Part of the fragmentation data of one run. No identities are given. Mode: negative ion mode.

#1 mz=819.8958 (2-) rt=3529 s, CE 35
mz,intensity
801.899,7
789.054,2
780.080,100
771.088,3
768.073,10

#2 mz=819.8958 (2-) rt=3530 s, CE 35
mz,intensity
802.229,9
789.208,2
781.009,4
780.223,100
771.265,3
768.269,13

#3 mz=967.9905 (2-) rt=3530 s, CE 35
mz,intensity
1561.842,3
1560.847,5
1544.721,5
1543.748,7
1031.583,2
959.102,6
950.292,2
937.996,2
937.196,6
885.399,2
883.276,5
844.577,4
830.471,4
761.263,3
752.269,2
704.611,6
703.646,100
694.747,6
602.258,2
374.242,6
373.281,4

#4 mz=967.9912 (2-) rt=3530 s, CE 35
mz,intensity
1754.022,3
1561.786,6
1560.663,8
1544.704,6
1543.772,8
1323.473,3
1322.656,4
959.235,3
949.773,3
937.249,15
885.866,4
863.543,5
844.596,7
829.755,4
780.204,5
761.246,9
751.893,3
704.057,48
703.429,100
695.160,4
694.460,6
653.939,3
602.209,4
598.973,3
590.129,3
489.428,3
374.251,10
373.243,5

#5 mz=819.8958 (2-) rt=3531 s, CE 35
mz,intensity
811.069,5
803.069,2
802.119,7
789.210,2
781.094,18
780.253,100
769.095,2
768.284,10

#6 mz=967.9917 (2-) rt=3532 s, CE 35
mz,intensity
1561.926,2
1560.878,10
1544.620,6
1543.678,5
1446.660,4
1322.561,3
1031.619,2
949.934,3
937.317,7
883.568,3
882.906,4
844.897,5
830.438,2
780.280,4
761.424,2
703.611,100
694.382,3
653.844,3
602.205,2
374.309,7
373.295,3

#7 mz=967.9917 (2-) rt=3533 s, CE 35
mz,intensity
1561.734,6
1560.702,6
1545.712,4
1544.649,5
1543.596,3
959.273,8
950.582,3
938.190,4
937.382,5
885.870,4
883.563,4
844.799,4
780.943,2
780.083,3
761.249,6
752.303,3
704.585,14
703.716,100
694.396,3
654.101,4
602.245,2
374.357,7
373.195,2

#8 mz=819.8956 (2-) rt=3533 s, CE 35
mz,intensity
810.922,5
803.020,3
802.204,10
789.583,2
781.032,28
780.233,100
771.286,3
768.340,11

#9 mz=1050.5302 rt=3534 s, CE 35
mz,intensity
1033.741,12
1032.624,100
1031.881,15
1016.780,3
1014.465,3
998.471,4
988.471,13
970.448,4
966.206,7
918.426,27
885.573,38
867.315,6
847.062,4
841.614,15
804.458,6
803.296,4
774.221,6
773.435,6
733.467,30
715.371,4
675.517,5
674.345,25
656.247,12
568.311,3
560.460,9
489.331,14
374.273,30
372.234,3

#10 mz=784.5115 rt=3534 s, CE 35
mz,intensity
767.479,4
766.500,5
744.238,5
734.824,5
698.847,2
697.504,100
696.114,2
578.636,6
577.972,9
435.238,7
433.380,3
417.335,9
415.202,10
279.243,2

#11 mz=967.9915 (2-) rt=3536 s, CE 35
mz,intensity
1754.865,3
1563.858,2
1561.763,8
1545.789,4
1544.660,9
1543.531,3
1446.914,2
1014.441,2
959.726,5
959.026,5
950.533,2
937.264,4
886.042,3
883.826,2
863.924,2
844.867,4
831.178,2
830.459,3
760.869,3
704.520,24
703.732,100
694.686,4
654.232,5
580.375,3
375.347,3
374.298,7
373.264,3

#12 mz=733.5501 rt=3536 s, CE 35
mz,intensity
725.022,3
715.365,2
673.556,100
646.323,3
645.394,3
553.568,3
391.101,2

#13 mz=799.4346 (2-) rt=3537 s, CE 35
mz,intensity
1112.412,6
1034.770,5
955.373,4
937.601,16
920.544,5
919.428,17
809.400,13
791.240,7
790.507,51
782.604,17
781.782,100
778.523,6
773.075,6
771.622,11
769.829,5
726.588,26
717.820,32
716.912,6
708.067,12
696.351,12
686.647,7
678.339,17
643.569,17
627.506,4
626.324,5
555.923,5
546.626,4
436.554,4

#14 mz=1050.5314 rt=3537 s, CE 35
mz,intensity
1034.537,3
1033.487,100
1032.410,21
1008.056,7
989.634,12
967.166,3
919.467,15
918.523,16
889.898,4
886.445,19
885.449,9
879.996,6
868.770,3
841.559,7
831.714,3
805.527,3
793.719,4
776.123,4
773.621,5
759.442,3
734.679,5
733.557,5
675.492,3
674.496,10
543.436,10
489.284,4
467.937,6
374.147,9

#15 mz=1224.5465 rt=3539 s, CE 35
mz,intensity
1206.409,100
1144.498,47
1126.490,3

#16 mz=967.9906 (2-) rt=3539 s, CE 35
mz,intensity
1561.664,6
1560.746,6
1544.698,9
1543.764,6
1446.691,3
959.173,9
950.735,5
946.533,9
937.768,10
937.057,5
918.945,3
885.641,3
884.192,6
863.407,3
844.796,8
830.395,6
781.652,3
762.087,3
761.456,8
752.228,5
704.926,5
704.124,100
703.376,68
695.180,3
694.349,5
672.793,4
374.167,9
373.247,5

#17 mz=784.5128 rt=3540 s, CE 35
mz,intensity
744.080,4
699.763,4
697.449,100
578.572,4
577.904,12
514.412,3
483.310,3
482.315,6
435.508,3
419.252,4
417.345,23
415.377,7
281.181,5

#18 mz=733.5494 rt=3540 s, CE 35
mz,intensity
709.586,3
689.045,2
673.573,100
645.639,5

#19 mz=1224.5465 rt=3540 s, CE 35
mz,intensity
1207.418,44
1206.435,100
1188.588,3
1145.527,25
1144.552,46
1126.522,2

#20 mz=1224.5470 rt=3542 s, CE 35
mz,intensity
1206.404,100
1188.563,2
1144.529,48
1126.516,2

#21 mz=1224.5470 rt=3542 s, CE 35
mz,intensity
1207.463,22
1206.446,100
1188.445,2
1145.574,13
1144.537,50

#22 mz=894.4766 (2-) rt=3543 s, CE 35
mz,intensity
1616.635,3
1615.587,3
1572.854,2
1571.811,4
1076.453,4
873.209,26
872.544,100
863.605,13
850.717,9
841.658,10
832.427,10
820.405,3
819.590,3
810.716,46
798.666,31
797.640,8
658.973,2

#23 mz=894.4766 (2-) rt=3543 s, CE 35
mz,intensity
1616.802,2
1615.818,3
873.532,8
872.769,100
864.154,5
863.489,7
850.668,8
842.567,3
841.761,9
833.004,2
832.345,4
820.463,4
811.654,2
810.805,29
798.783,24
797.802,6
544.406,2

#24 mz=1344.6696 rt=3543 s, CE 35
mz,intensity
1326.680,100
1326.025,7
1300.340,3
1282.456,6
1179.589,12
1135.512,15
1027.318,9
1009.486,5
902.590,13
783.447,14
765.458,8
668.406,18
585.480,3
557.390,3

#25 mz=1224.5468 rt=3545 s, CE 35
mz,intensity
1206.378,100
1188.537,2
1144.575,54

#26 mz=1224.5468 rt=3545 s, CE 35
mz,intensity
1207.471,10
1206.409,100
1188.476,2
1145.564,4
1144.531,49

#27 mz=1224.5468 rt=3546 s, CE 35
mz,intensity
1208.510,12
1207.404,100
1189.505,3
1146.543,6
1145.537,50

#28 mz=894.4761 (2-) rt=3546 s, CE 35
mz,intensity
1615.876,3
1571.829,3
872.645,100
864.119,3
863.511,11
850.560,4
841.767,13
832.494,7
820.550,3
810.599,39
798.700,30
797.635,6
784.852,2

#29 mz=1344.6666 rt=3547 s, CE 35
mz,intensity
1326.601,100
1282.962,3
1282.323,2
1179.642,14
1135.667,8
1098.684,3
1027.444,13
1009.391,4
902.632,6
783.482,12
765.550,3
668.460,15

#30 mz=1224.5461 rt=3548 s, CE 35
mz,intensity
1208.455,6
1207.459,100
1146.564,4
1145.591,45
1144.927,4

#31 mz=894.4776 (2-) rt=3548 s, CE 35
mz,intensity
1616.776,2
873.642,7
872.775,100
863.672,8
850.776,7
841.758,9
833.028,5
832.358,4
820.652,3
819.839,2
811.532,4
810.759,36
798.812,30
797.771,6
784.792,3

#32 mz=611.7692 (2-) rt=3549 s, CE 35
mz,intensity
1034.586,4
1033.516,9
594.450,3
593.790,7
571.979,100
563.013,2

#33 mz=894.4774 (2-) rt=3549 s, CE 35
mz,intensity
1615.728,5
1571.752,4
1076.606,4
873.135,36
872.523,100
863.598,13
854.518,3
850.698,10
842.648,3
841.690,11
832.464,8
820.601,2
819.625,6
810.651,51
799.139,11
798.509,31
797.579,9
784.926,3
544.472,2

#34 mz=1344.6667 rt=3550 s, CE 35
mz,intensity
1326.545,100
1282.737,7
1179.669,12
1135.653,9
1098.563,5
1027.564,17
1009.509,3
988.530,2
921.450,3
902.500,4
862.403,2
783.495,10
765.610,3
668.317,17
585.452,2
569.345,3

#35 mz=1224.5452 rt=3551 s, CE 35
mz,intensity
1208.443,7
1207.429,100
1189.542,3
1146.498,4
1145.516,51

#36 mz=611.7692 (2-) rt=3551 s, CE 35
mz,intensity
1034.594,3
1033.604,11
602.795,3
594.459,3
593.772,7
581.536,2
572.946,4
572.073,100
562.966,3
516.466,2

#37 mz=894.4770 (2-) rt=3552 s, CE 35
mz,intensity
1615.725,3
1572.894,2
873.605,7
872.736,100
863.802,11
854.915,3
850.600,4
841.769,13
832.823,6
820.757,4
819.847,3
810.963,31
810.355,6
798.739,28
797.770,8

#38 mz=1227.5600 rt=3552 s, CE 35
mz,intensity
1209.535,12
1208.418,100
1147.575,6
1146.483,51

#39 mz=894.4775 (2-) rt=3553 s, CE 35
mz,intensity
1616.772,3
1615.614,3
1572.899,2
1076.557,3
873.718,23
872.784,100
864.541,3
863.760,9
854.814,2
850.852,5
842.154,9
841.396,4
833.296,3
832.654,7
820.665,3
819.892,2
811.186,23
810.485,18
799.616,7
798.826,26
797.788,7

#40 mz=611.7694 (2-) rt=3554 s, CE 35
mz,intensity
1034.674,5
1033.493,9
594.438,4
593.803,5
573.040,3
572.008,100
563.029,2

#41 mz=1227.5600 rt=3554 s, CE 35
mz,intensity
1209.469,10
1208.424,100
1147.624,4
1146.574,43
1145.928,5

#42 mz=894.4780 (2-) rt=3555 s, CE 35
mz,intensity
1616.838,3
1615.809,3
1572.917,2
1076.755,3
874.190,2
873.551,21
872.809,100
864.472,4
863.828,11
850.842,6
842.398,9
841.651,5
833.508,4
832.613,5
820.929,3
819.849,2
811.575,9
810.830,38
799.565,8
798.811,27
797.935,7

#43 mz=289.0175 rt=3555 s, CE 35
mz,intensity
271.299,13
209.111,100

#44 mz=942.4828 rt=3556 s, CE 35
mz,intensity
924.405,70
880.468,6
862.610,100
838.508,11
768.672,3

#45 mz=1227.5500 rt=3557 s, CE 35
mz,intensity
1209.423,20
1208.404,100
1147.476,7
1146.469,52
1128.483,2

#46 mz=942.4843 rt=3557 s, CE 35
mz,intensity
924.541,58
923.920,9
906.430,4
880.493,7
862.597,100
838.560,13
768.436,6

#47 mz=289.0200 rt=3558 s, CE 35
mz,intensity
271.231,14
209.106,100

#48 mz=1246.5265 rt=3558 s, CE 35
mz,intensity
1228.427,100
1210.484,6
1183.833,3
1166.616,30
1114.641,4
396.204,3

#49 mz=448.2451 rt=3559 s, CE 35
mz,intensity
439.998,3
431.104,3
430.202,2
429.272,5
413.063,3
412.090,8
404.319,14
386.256,3
376.397,12
362.302,2
359.224,4
335.180,2
320.959,2
317.156,6
315.323,13
273.256,19
262.900,3
242.234,5
235.174,21
229.170,15
228.042,100
217.939,3
217.136,5
202.178,3
200.224,4
184.043,2
130.139,9

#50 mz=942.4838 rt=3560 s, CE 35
mz,intensity
924.394,92
906.369,5
880.410,5
862.533,100
838.531,15
768.572,8

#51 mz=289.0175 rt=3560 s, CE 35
mz,intensity
271.174,12
209.115,100

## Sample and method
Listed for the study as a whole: food metagenome, blank sample
Mass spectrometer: LTQ-FT (Thermo Fisher Scientific)
Sample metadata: food: Cheeses (processed); organism: food metagenome
Study: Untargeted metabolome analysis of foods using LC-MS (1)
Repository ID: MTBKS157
